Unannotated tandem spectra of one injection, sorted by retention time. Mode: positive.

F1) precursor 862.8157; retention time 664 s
No.  mz  Abundance
1  862.8132  959
2  845.7844  98
3  761.5916  31
4  645.6204  24
5  603.5307  183
6  591.5703  48
7  591.5432  23
8  589.5545  999
9  577.5136  78
10  575.5001  196
11  565.5529  776
12  563.5359  587
13  561.5217  120
14  551.4976  33

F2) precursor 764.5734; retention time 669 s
No.  mz  Abundance
1  764.5657  999
2  579.5521  82
3  579.5132  101
4  102.1284  129
5  88.1091  12
6  81.0892  11
7  60.0839  14

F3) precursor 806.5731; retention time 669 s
No.  mz  Abundance
1  806.5758  999
2  392.3380  11
3  184.0735  165

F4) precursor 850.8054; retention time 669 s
No.  mz  Abundance
1  833.6719  63
2  833.6360  56
3  817.6404  187
4  815.6773  159
5  815.6458  90
6  799.6329  233
7  763.8741  53
8  591.5666  106
9  579.5184  70
10  577.5173  999
11  576.5098  75
12  575.5341  46
13  563.5427  52
14  551.5074  690

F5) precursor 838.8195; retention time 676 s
No.  mz  Abundance
1  838.8110  566
2  821.7843  134
3  803.5988  75
4  791.5556  71
5  779.6161  74
6  778.6077  129
7  773.5501  47
8  773.5284  87
9  761.5069  244
10  565.6064  48
11  565.5543  999
12  551.5054  135
13  537.5152  317
14  184.0734  78

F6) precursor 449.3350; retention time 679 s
No.  mz  Abundance
1  59.0899  71
2  59.0635  999

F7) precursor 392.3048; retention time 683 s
No.  mz  Abundance
1  331.9987  24
2  280.1663  60
3  279.1613  57
4  271.9390  43
5  261.1458  25
6  168.0368  70
7  167.0354  105
8  150.0264  485
9  149.0229  999
10  121.0301  22
11  113.1345  28
12  71.0856  33

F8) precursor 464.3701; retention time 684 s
No.  mz  Abundance
1  447.1258  145
2  447.1118  810
3  431.0975  999
4  429.3727  712
5  429.1008  71
6  343.0191  414
7  341.0211  254
8  149.0220  189
9  74.1061  44
10  74.0966  325

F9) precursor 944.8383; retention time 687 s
No.  mz  Abundance
1  944.8480  918
2  927.8749  35
3  927.8564  30
4  671.6032  30
5  649.6055  28
6  647.5801  999
7  645.6232  152
8  645.5708  54
9  645.5385  26
10  623.5803  242
11  603.5320  39
12  559.4724  27
13  537.4770  27
14  369.3545  119

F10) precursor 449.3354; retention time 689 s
No.  mz  Abundance
1  59.0627  999

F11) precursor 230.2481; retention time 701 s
No.  mz  Abundance
1  230.2449  999
2  213.1501  53
3  213.1165  57
4  212.2387  72
5  195.1377  41
6  168.9985  38
7  129.9551  34
8  107.0833  20
9  98.9766  20
10  91.0597  47
11  58.0747  25
12  58.0710  42
13  58.0663  75

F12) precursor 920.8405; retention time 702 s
No.  mz  Abundance
1  920.8391  750
2  860.5909  23
3  647.6490  24
4  647.5763  136
5  623.5776  999
6  623.4900  27
7  621.5601  26
8  541.4968  30
9  369.3528  68
10  367.3395  27

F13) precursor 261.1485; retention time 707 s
No.  mz  Abundance
1  219.0517  101
2  201.0591  101
3  201.0186  83
4  178.0086  126
5  160.0350  197
6  159.9993  247
7  159.0313  156
8  158.9948  258
9  141.0016  108
10  140.9618  89
11  140.0014  196
12  116.9874  120
13  99.9781  312
14  98.9764  999

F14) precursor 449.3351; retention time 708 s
No.  mz  Abundance
1  389.1157  42
2  388.9993  23
3  388.9227  92
4  362.9174  29
5  328.9976  42
6  327.0468  31
7  324.1327  28
8  318.9803  86
9  307.1912  27
10  284.9650  26
11  230.9034  24
12  149.0477  24
13  59.0842  31
14  59.0630  999

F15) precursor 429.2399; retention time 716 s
No.  mz  Abundance
1  429.2389  999
2  401.3411  140
3  369.1927  146
4  368.9800  201
5  350.9058  107
6  341.0138  70
7  317.1059  68
8  265.0151  114
9  205.1295  109
10  201.1284  63
11  177.0903  122
12  165.0909  432
13  163.1101  170
14  102.1273  80

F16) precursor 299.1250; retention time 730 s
No.  mz  Abundance
1  299.1235  689
2  243.0630  304
3  239.0255  34
4  238.9927  23
5  238.9370  34
6  187.0006  999
7  180.9779  87
8  178.9802  29
9  153.0124  50
10  130.9379  861
11  96.9508  154
12  59.0630  62
13  57.0719  36

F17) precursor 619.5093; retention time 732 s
No.  mz  Abundance
1  619.5068  999
2  602.3375  13
3  563.4453  257
4  562.4388  36
5  559.3580  12
6  559.2333  22
7  559.0497  12
8  537.4045  96
9  522.4776  18
10  507.3850  18
11  353.2094  20
12  297.1491  174
13  229.2700  14
14  88.1126  12

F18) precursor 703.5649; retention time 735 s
No.  mz  Abundance
1  703.5630  999
2  686.5552  23
3  685.5498  134
4  632.4761  34
5  615.4726  203
6  614.4683  35
7  603.4686  6
8  585.4586  11
9  563.4395  27
10  356.0753  7
11  335.2181  51
12  317.2094  24
13  247.1287  27
14  184.0728  61

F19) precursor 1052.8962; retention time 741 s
No.  mz  Abundance
1  1052.8987  732
2  1035.8682  202
3  979.8069  28
4  815.7278  34
5  814.7167  999
6  635.5025  273
7  579.4394  272

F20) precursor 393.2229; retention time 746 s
No.  mz  Abundance
1  332.9881  48
2  315.0101  47
3  290.9505  71
4  281.1642  44
5  280.1613  50
6  272.9444  196
7  169.0388  88
8  168.0371  125
9  167.0331  141
10  151.0279  500
11  150.0265  984
12  149.0229  999
13  71.0872  57
14  57.0714  34

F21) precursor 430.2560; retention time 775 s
No.  mz  Abundance
1  369.9492  167
2  333.2957  88
3  281.9392  49
4  256.9595  62
5  102.1292  59
6  88.1130  999

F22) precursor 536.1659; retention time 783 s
No.  mz  Abundance
1  536.1636  974
2  519.1382  351
3  503.1089  598
4  415.0388  314
5  341.0175  78
6  326.9670  139
7  299.0621  327
8  281.0506  999
9  221.0788  104
10  207.0325  61
11  149.0462  34
12  147.0656  77
13  88.1132  26
14  73.0468  36

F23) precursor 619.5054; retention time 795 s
No.  mz  Abundance
1  619.5080  999
2  591.4990  6
3  563.4416  211
4  562.4319  15
5  537.4100  6
6  537.3921  38
7  507.3831  22
8  413.3456  9
9  353.2132  7
10  299.1638  12
11  297.1483  165
12  241.0883  16
13  88.1141  8

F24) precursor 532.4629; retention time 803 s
No.  mz  Abundance
1  515.4115  999
2  413.2889  29
3  347.2246  31
4  329.2143  410
5  161.0268  37
6  143.0160  345
7  115.0208  35
8  89.0062  28
9  55.0206  33

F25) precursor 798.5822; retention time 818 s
No.  mz  Abundance
1  798.5857  136
2  391.2841  999
3  279.1596  91
4  261.1499  42
5  167.0332  80
6  149.0231  220
7  113.1345  27

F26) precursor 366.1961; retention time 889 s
No.  mz  Abundance
1  366.1967  162
2  279.0936  999
3  201.0480  175
4  88.1133  427

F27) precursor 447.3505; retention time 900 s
No.  mz  Abundance
1  406.3134  191
2  387.2390  47
3  387.2094  233
4  365.1361  408
5  333.3077  130
6  333.2963  346
7  167.0348  153
8  151.0931  58
9  149.0233  999
10  141.1628  85
11  102.1255  96

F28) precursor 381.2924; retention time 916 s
No.  mz  Abundance
1  364.1890  111
2  321.2051  156
3  321.1124  104
4  321.0656  139
5  321.0442  104
6  320.9872  173
7  320.9451  312
8  280.0935  647
9  278.9659  291
10  260.9571  999
11  218.9523  143
12  103.1309  226
13  102.1284  732
14  88.1135  435

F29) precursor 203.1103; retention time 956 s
No.  mz  Abundance
1  203.1109  176
2  186.0763  108
3  168.1133  103
4  161.9706  62
5  161.0971  163
6  161.0646  320
7  143.0549  491
8  143.0353  90
9  143.0197  148
10  125.0278  49
11  119.0200  328
12  101.9494  187
13  101.0085  999
14  82.9994  704

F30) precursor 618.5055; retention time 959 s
No.  mz  Abundance
1  618.5118  999
2  577.3326  257
3  413.2668  218
4  228.2710  202
5  88.1123  335

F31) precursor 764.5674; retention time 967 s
No.  mz  Abundance
1  764.5695  999
2  579.5331  182
3  102.1286  132
4  88.1114  5

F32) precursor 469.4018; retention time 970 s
No.  mz  Abundance
1  469.4012  999
2  452.3646  218
3  409.1882  52
4  409.1425  155
5  409.0082  233
6  348.9900  96
7  304.9682  45
8  102.1292  285
9  88.1125  180

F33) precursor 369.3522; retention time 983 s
No.  mz  Abundance
1  369.3527  511
2  352.1938  21
3  327.0774  32
4  311.1257  53
5  309.0568  33
6  266.9788  999
7  192.9600  85
8  182.9640  127
9  175.1475  25
10  164.9539  241
11  161.1297  27
12  109.1012  23

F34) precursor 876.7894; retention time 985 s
No.  mz  Abundance
1  876.7953  999
2  603.5317  398
3  602.5179  35
4  579.5247  39
5  578.5132  39
6  577.5157  551
7  576.5111  23
8  575.4998  15

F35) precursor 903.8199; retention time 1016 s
No.  mz  Abundance
1  903.8219  999
2  604.5333  454
3  603.5326  218
4  602.5199  145

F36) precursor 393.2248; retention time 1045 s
No.  mz  Abundance
1  311.1268  32
2  281.1668  92
3  280.1646  44
4  272.9382  76
5  263.1547  25
6  169.0393  93
7  168.0372  81
8  167.0338  94
9  151.0285  546
10  150.0263  882
11  149.0231  999
12  121.0287  28
13  114.1348  27
14  71.0874  39

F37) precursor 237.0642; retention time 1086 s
No.  mz  Abundance
1  237.0681  25
2  219.0541  124
3  219.0181  60
4  195.0364  136
5  177.0443  70
6  177.0064  146
7  159.0320  220
8  158.9960  546
9  116.9853  68
10  116.9682  143
11  98.9758  999
12  71.9529  23
13  56.9678  27
14  54.9890  22

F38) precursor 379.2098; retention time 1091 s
No.  mz  Abundance
1  318.9978  65
2  276.9778  75
3  276.9582  70
4  275.9720  58
5  275.0120  78
6  274.9706  99
7  258.9685  145
8  258.9539  69
9  257.0056  94
10  256.9630  302
11  232.9641  233
12  214.9533  999
13  172.9442  215
14  149.0240  90

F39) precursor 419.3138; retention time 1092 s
No.  mz  Abundance
1  358.9614  999
2  338.9670  424
3  316.9442  259
4  299.0203  252
5  298.9791  251
6  298.9496  440
7  293.1737  291
8  256.9640  670
9  216.9499  223
10  192.9390  269
11  192.8848  716
12  192.8718  210
13  149.0238  695
14  71.0884  363

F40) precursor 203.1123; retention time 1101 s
No.  mz  Abundance
1  203.1115  99
2  161.0647  206
3  161.0312  120
4  161.0233  40
5  144.0571  25
6  143.0552  408
7  143.0194  208
8  125.0216  42
9  119.0180  263
10  111.0057  30
11  101.0090  999
12  83.9992  26
13  82.9985  529

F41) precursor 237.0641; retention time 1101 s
No.  mz  Abundance
1  219.0918  30
2  219.0490  49
3  219.0194  57
4  195.0372  146
5  177.0477  44
6  177.0061  150
7  159.0320  259
8  158.9966  539
9  116.9871  87
10  116.9677  133
11  99.0154  25
12  98.9760  999
13  56.9711  29

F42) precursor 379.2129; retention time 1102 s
No.  mz  Abundance
1  276.9682  130
2  275.0069  156
3  274.9713  145
4  258.9699  63
5  258.9545  112
6  257.0016  87
7  256.9628  226
8  232.9647  173
9  214.9543  999
10  198.9594  82
11  196.9414  98
12  172.9441  127
13  154.9313  57
14  149.0263  117

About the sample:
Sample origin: Homo sapiens
Material: plasma
Clinical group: metabolic syndrome
Time: visit 4
Study: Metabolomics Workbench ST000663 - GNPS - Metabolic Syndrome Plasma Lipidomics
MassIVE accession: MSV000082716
